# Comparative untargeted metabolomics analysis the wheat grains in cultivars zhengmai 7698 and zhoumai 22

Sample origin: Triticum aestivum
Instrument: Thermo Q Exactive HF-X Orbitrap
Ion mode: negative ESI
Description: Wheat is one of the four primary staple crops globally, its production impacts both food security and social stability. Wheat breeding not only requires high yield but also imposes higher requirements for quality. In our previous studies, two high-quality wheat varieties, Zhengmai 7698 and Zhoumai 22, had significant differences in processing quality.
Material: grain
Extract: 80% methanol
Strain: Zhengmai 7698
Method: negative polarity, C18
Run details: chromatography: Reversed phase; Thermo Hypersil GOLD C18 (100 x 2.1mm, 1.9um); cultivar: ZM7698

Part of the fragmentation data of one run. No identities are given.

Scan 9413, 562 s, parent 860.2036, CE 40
<peaks>
62.4206 : 14%
65.1692 : 7%
66.2783 : 9%
85.7385 : 8%
97.5479 : 9%
107.9779 : 9%
123.9676 : 8%
126.7560 : 11%
180.3298 : 7%
214.4118 : 100%
300.9988 : 34%
</peaks>

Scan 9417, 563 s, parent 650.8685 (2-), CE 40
<peaks>
112.7980 : 9%
113.5777 : 8%
145.5942 : 8%
146.9599 : 11%
174.9555 : 48%
213.4490 : 68%
213.4751 : 100%
214.2798 : 9%
238.9802 : 8%
242.9440 : 17%
295.1225 : 8%
300.9923 : 53%
314.6883 : 10%
378.9221 : 15%
734.7726 : 11%
792.1157 : 10%
</peaks>

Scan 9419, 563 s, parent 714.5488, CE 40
<peaks>
78.9579 : 10%
140.0107 : 5%
255.2330 : 46%
279.2330 : 100%
</peaks>

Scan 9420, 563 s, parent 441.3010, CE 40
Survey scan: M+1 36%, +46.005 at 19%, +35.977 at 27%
<peaks>
96.9594 : 6%
107.0499 : 7%
109.0647 : 56%
138.0797 : 5%
146.9617 : 17%
149.0616 : 6%
165.0566 : 5%
174.9551 : 25%
217.9295 : 25%
236.9487 : 8%
264.9915 : 5%
287.2415 : 20%
300.9899 : 11%
304.9189 : 24%
359.0916 : 5%
397.3161 : 13%
415.3272 : 9%
421.0020 : 6%
441.3037 : 100%
</peaks>

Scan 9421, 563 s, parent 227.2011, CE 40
<peaks>
70.9983 : 6%
86.9932 : 7%
92.9951 : 4%
102.9874 : 12%
114.9875 : 18%
130.9825 : 70%
140.9959 : 4%
142.9914 : 10%
152.9970 : 6%
158.9776 : 94%
163.0003 : 9%
178.9920 : 9%
181.0730 : 4%
187.0018 : 4%
206.9891 : 9%
207.0090 : 4%
210.9746 : 4%
227.2013 : 100%
</peaks>

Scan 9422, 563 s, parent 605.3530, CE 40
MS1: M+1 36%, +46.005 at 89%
<peaks>
157.1355 : 27%
281.2531 : 100%
300.9831 : 94%
424.7490 : 31%
</peaks>

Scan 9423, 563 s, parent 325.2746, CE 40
<peaks>
149.0974 : 3%
183.0116 : 38%
190.9953 : 3%
256.9864 : 4%
264.2116 : 4%
264.9920 : 7%
300.9693 : 7%
301.0093 : 9%
304.9880 : 9%
325.2755 : 100%
</peaks>

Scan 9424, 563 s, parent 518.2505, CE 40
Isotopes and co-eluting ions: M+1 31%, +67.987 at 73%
<peaks>
78.9580 : 48%
131.9985 : 5%
152.9950 : 95%
173.9989 : 6%
174.9786 : 8%
205.9857 : 9%
247.3016 : 6%
255.2372 : 7%
280.0228 : 7%
281.2517 : 7%
282.2574 : 6%
300.9646 : 16%
301.0078 : 29%
431.2245 : 6%
475.5203 : 5%
518.2500 : 100%
</peaks>

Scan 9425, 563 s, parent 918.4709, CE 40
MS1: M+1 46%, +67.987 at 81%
<peaks>
178.0210 : 28%
229.8368 : 26%
300.9585 : 48%
301.0069 : 100%
301.0722 : 26%
</peaks>

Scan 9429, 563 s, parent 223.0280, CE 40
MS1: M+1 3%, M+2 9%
<peaks>
74.9896 : 8%
93.0002 : 2%
112.9854 : 1%
116.9960 : 1%
149.0085 : 7%
154.9934 : 1%
182.9896 : 1%
202.9957 : 1%
206.9966 : 4%
223.0278 : 100%
</peaks>

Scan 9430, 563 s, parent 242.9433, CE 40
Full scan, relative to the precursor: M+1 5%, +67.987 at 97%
<peaks>
118.9651 : 14%
146.9602 : 70%
174.9554 : 100%
</peaks>

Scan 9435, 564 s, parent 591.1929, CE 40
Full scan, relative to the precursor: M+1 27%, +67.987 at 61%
<peaks>
78.9579 : 44%
112.9844 : 48%
114.9895 : 10%
152.9950 : 100%
174.9789 : 12%
180.9746 : 7%
192.9893 : 6%
220.9837 : 28%
242.9672 : 7%
248.9631 : 13%
250.9670 : 10%
260.9787 : 10%
279.2375 : 13%
281.2874 : 8%
300.9991 : 18%
310.9560 : 10%
318.9552 : 8%
328.9667 : 9%
347.2239 : 10%
455.2266 : 16%
545.2001 : 7%
574.9251 : 6%
</peaks>

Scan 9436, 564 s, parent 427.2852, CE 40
<peaks>
57.0629 : 7%
58.9158 : 6%
84.9895 : 6%
86.9861 : 23%
107.0502 : 20%
109.0649 : 36%
112.9845 : 100%
146.9621 : 7%
154.9726 : 32%
222.9606 : 78%
275.2415 : 9%
284.9325 : 7%
290.9490 : 32%
300.9808 : 13%
355.3056 : 9%
368.2765 : 12%
383.2943 : 70%
407.0170 : 7%
427.2887 : 77%
</peaks>

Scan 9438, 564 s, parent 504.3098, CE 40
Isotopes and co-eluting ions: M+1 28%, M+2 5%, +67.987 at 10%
<peaks>
78.9579 : 13%
224.0692 : 9%
279.2331 : 100%
504.3101 : 53%
</peaks>

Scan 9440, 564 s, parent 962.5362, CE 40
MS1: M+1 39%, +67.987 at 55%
<peaks>
112.9850 : 68%
189.9129 : 47%
300.9962 : 100%
408.6590 : 36%
546.7025 : 40%
</peaks>

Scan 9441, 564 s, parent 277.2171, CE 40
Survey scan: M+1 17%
<peaks>
75.8936 : 2%
97.0610 : 2%
146.0825 : 3%
147.0819 : 6%
158.9556 : 2%
161.0968 : 2%
190.9924 : 2%
191.0717 : 2%
192.9911 : 6%
216.9915 : 3%
228.9916 : 5%
233.1908 : 18%
236.9972 : 3%
256.9834 : 4%
257.0088 : 3%
277.2206 : 100%
</peaks>

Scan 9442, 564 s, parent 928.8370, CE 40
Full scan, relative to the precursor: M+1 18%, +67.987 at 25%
<peaks>
199.1413 : 31%
300.9626 : 41%
301.0050 : 100%
479.9456 : 27%
683.6712 : 25%
815.3104 : 29%
</peaks>

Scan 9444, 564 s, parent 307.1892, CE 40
<peaks>
102.9556 : 100%
112.9844 : 12%
170.9429 : 10%
239.2014 : 32%
266.9911 : 6%
300.9685 : 5%
301.0125 : 5%
307.1898 : 21%
</peaks>

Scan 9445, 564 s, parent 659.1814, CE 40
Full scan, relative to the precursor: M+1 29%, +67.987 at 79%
<peaks>
78.9582 : 13%
112.9853 : 15%
152.9965 : 43%
279.2345 : 25%
300.9774 : 100%
301.0211 : 23%
591.1891 : 11%
</peaks>

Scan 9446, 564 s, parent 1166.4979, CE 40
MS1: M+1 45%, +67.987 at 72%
<peaks>
112.9867 : 26%
256.9352 : 25%
300.9682 : 67%
301.0098 : 100%
301.9279 : 23%
352.9494 : 23%
414.8034 : 25%
470.0126 : 27%
634.1541 : 28%
710.0612 : 54%
</peaks>

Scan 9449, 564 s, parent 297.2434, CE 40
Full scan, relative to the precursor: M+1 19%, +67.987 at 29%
<peaks>
59.0126 : 53%
132.9819 : 3%
149.0088 : 6%
160.9777 : 4%
225.2249 : 2%
228.9924 : 3%
264.9884 : 2%
276.9949 : 3%
297.2436 : 100%
</peaks>

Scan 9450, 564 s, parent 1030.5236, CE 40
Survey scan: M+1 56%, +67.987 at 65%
<peaks>
99.9213 : 6%
112.9849 : 7%
135.8582 : 6%
214.1184 : 100%
262.2859 : 8%
300.9944 : 27%
447.4915 : 6%
489.8788 : 6%
856.1136 : 6%
</peaks>

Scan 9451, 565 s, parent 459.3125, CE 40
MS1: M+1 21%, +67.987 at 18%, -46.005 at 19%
<peaks>
56.0030 : 20%
64.0486 : 23%
73.9736 : 24%
134.8895 : 25%
149.0620 : 24%
216.7570 : 44%
273.2267 : 23%
300.9940 : 55%
325.2585 : 100%
391.2263 : 25%
415.3224 : 42%
441.3088 : 38%
</peaks>

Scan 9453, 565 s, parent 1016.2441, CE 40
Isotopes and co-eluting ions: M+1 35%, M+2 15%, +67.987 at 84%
<peaks>
112.9847 : 20%
156.1460 : 21%
300.9769 : 100%
449.1648 : 20%
644.1277 : 21%
</peaks>

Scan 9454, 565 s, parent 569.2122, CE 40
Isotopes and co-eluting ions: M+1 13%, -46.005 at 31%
<peaks>
56.9402 : 12%
78.9584 : 47%
102.9561 : 19%
112.9855 : 19%
152.9948 : 100%
160.9758 : 13%
216.2140 : 26%
216.2392 : 79%
228.9977 : 11%
300.9974 : 34%
365.2345 : 17%
431.5028 : 11%
433.2405 : 38%
501.2296 : 19%
</peaks>

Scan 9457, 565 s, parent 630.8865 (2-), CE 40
<peaks>
110.9743 : 14%
112.9840 : 16%
127.3094 : 13%
152.9943 : 15%
171.1019 : 100%
194.9485 : 17%
196.0253 : 16%
213.8137 : 18%
240.5837 : 15%
279.2322 : 47%
300.9977 : 86%
397.6026 : 17%
526.9695 : 15%
625.8150 : 16%
711.0965 : 27%
770.5399 : 17%
</peaks>

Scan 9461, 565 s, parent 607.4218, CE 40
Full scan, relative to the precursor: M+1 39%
<peaks>
62.1905 : 10%
62.5238 : 25%
71.2587 : 11%
135.2948 : 11%
169.2085 : 11%
174.6550 : 11%
300.9934 : 100%
435.2821 : 13%
</peaks>

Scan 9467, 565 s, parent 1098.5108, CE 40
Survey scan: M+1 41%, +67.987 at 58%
<peaks>
108.9692 : 6%
111.3787 : 7%
112.9854 : 9%
157.3170 : 7%
213.3975 : 38%
213.4235 : 100%
300.9762 : 26%
</peaks>

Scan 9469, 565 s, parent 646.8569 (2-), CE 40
<peaks>
125.0959 : 65%
152.9945 : 58%
187.0965 : 46%
207.0702 : 30%
221.6746 : 76%
221.6966 : 67%
287.4334 : 34%
301.0024 : 100%
308.1387 : 38%
384.6540 : 30%
467.0264 : 34%
742.2951 : 34%
862.0085 : 35%
</peaks>

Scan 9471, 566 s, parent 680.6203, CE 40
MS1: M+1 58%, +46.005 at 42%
<peaks>
68.9062 : 5%
82.9616 : 5%
213.8478 : 49%
213.8744 : 43%
253.2194 : 6%
266.7553 : 5%
301.0011 : 24%
337.3484 : 28%
383.3594 : 19%
426.4029 : 8%
595.4526 : 6%
680.6207 : 100%
</peaks>
